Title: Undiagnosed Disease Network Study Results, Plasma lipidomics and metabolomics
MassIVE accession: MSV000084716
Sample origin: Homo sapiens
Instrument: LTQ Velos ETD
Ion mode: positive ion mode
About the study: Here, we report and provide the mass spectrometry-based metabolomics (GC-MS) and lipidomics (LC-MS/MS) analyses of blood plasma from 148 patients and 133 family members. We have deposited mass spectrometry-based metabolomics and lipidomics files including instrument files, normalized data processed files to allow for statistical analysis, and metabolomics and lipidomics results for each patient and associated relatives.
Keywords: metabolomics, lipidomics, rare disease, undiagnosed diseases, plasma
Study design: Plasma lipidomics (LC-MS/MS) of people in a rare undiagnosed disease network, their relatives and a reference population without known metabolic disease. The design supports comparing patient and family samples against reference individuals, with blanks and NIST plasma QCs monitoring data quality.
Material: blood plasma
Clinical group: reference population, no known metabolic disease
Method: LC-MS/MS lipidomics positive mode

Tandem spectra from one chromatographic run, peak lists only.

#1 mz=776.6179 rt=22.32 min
strong (>30%): 184.0946 651.6965 652.6813 733.6432
medium (5-30%): 650.7625
weak (<5%): 635.6840 653.6124 757.7903 758.7582 759.6474

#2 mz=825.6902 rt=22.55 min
strong (>30%): 184.0161
medium (5-30%): 185.0253 765.6589 766.6432 796.4073 807.7317 825.6916
weak (<5%): 642.5818 795.5154

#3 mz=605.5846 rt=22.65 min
strong (>30%): 299.2722 346.3337 570.5592 588.5067
weak (<5%): 300.2515 345.3651 569.5963 586.7217 589.1507

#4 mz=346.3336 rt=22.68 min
strong (>30%): 272.3108
medium (5-30%): 81.0556 98.1126 121.0868 135.1346 149.0930 172.2132 253.3129 271.3233
weak (<5%): 163.1766

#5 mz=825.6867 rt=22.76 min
strong (>30%): 184.0577 766.7052
medium (5-30%): 765.7337 807.7958
weak (<5%): 642.6490 764.7806 796.4492

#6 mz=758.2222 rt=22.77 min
strong (>30%): 149.0454 184.0739 281.0519 299.0627 341.0190 359.0296 415.0380
medium (5-30%): 221.0851 225.0437 355.0712

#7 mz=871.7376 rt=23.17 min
strong (>30%): 688.7417 812.5231 813.6842 853.9241
medium (5-30%): 633.5322 687.6658 689.8011 836.8124 840.1264 852.9832

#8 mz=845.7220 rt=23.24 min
strong (>30%): 184.0738
medium (5-30%): 104.1072 185.0774 264.2696 521.3323 521.8325 612.6093 613.6094
weak (<5%): 520.8275 522.3317

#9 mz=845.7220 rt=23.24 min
strong (>30%): 815.9888 836.5275 837.2667
medium (5-30%): 184.1564 530.5380 531.4534 630.6783 631.7361 807.0539 827.9076

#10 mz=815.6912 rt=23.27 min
strong (>30%): 184.0792
medium (5-30%): 185.0809 186.1438 797.8045

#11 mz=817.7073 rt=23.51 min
strong (>30%): 184.0787
medium (5-30%): 185.0268 186.0445 799.7480

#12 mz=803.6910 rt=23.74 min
strong (>30%): 184.0682
medium (5-30%): 185.0375 784.7573 785.8652
weak (<5%): 186.0443

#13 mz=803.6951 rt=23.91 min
strong (>30%): 184.0608
medium (5-30%): 185.0423 784.7714 785.7693 803.6868

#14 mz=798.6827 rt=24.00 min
strong (>30%): 184.0737
medium (5-30%): 185.0772 264.2690
weak (<5%): 125.0000 278.2832 615.6299

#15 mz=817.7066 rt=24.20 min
strong (>30%): 184.0634
medium (5-30%): 185.0639 186.0644 799.7693

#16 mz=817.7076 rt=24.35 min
strong (>30%): 184.0274
medium (5-30%): 185.0556 186.0369 799.7684 817.7178
weak (<5%): 798.9973

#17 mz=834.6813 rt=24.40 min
strong (>30%): 834.6829
weak (<5%): 834.2122 834.2830 834.3574 834.4297 834.9405 835.0134 835.0856 835.1596

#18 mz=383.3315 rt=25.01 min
strong (>30%): 327.1197 365.3070
medium (5-30%): 123.1503 157.1109 239.2822 247.2813 253.2206 295.1904 323.1704 347.3344

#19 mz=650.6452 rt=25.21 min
strong (>30%): 632.7336 650.6368
medium (5-30%): 633.5109
weak (<5%): 300.3180 590.4806 591.3734 592.5216 594.4237 614.6460 615.4493

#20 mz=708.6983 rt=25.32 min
strong (>30%): 632.6913 650.7086 663.5006 690.6572 691.6730
medium (5-30%): 411.3511 578.5005 648.4706 664.7109 672.6682

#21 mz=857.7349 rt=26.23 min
strong (>30%): 95.0854 109.1013 121.1010 135.1175 145.8410 184.0729 261.2211 393.8869 601.4744 650.7089

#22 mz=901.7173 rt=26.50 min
strong (>30%): 619.7666 620.6204 621.5701 622.5471
medium (5-30%): 598.6196 618.9906
weak (<5%): 600.5804 623.5572

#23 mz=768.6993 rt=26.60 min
strong (>30%): 467.5291 468.5058 469.5067 494.5038 495.5194 522.5630 523.5766 579.6313 750.8505 751.7994

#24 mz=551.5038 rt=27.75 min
strong (>30%): 551.5099
medium (5-30%): 239.2497
weak (<5%): 123.1153 137.0937 165.1809 211.2636 221.2564 265.2872 313.3451

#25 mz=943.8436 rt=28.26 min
strong (>30%): 925.7221 926.7869 943.8378
medium (5-30%): 592.6054 601.6207 603.6832 619.6647 643.6255 644.6735 645.6460

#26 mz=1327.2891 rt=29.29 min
strong (>30%): 855.8863 1074.9686 1147.7247 1211.4771 1235.8940 1269.8752 1280.2565 1297.3376 1310.2283 1313.0602

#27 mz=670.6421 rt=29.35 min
strong (>30%): 652.6186 653.5485
medium (5-30%): 283.2999 284.3025 303.2971 311.3660 312.3870 369.3338 370.3969 634.5707

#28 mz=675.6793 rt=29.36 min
strong (>30%): 305.2461 306.2494 307.2525
medium (5-30%): 147.1173 369.3532 370.3564 371.3594
weak (<5%): 135.1173 148.1212 161.1331

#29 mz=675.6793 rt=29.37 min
strong (>30%): 305.2804 306.2596
medium (5-30%): 307.2547

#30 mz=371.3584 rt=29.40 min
strong (>30%): 162.1331 190.1552 204.1662 244.2069 245.2205 258.2106 259.2290 260.2256 288.2833 289.2404
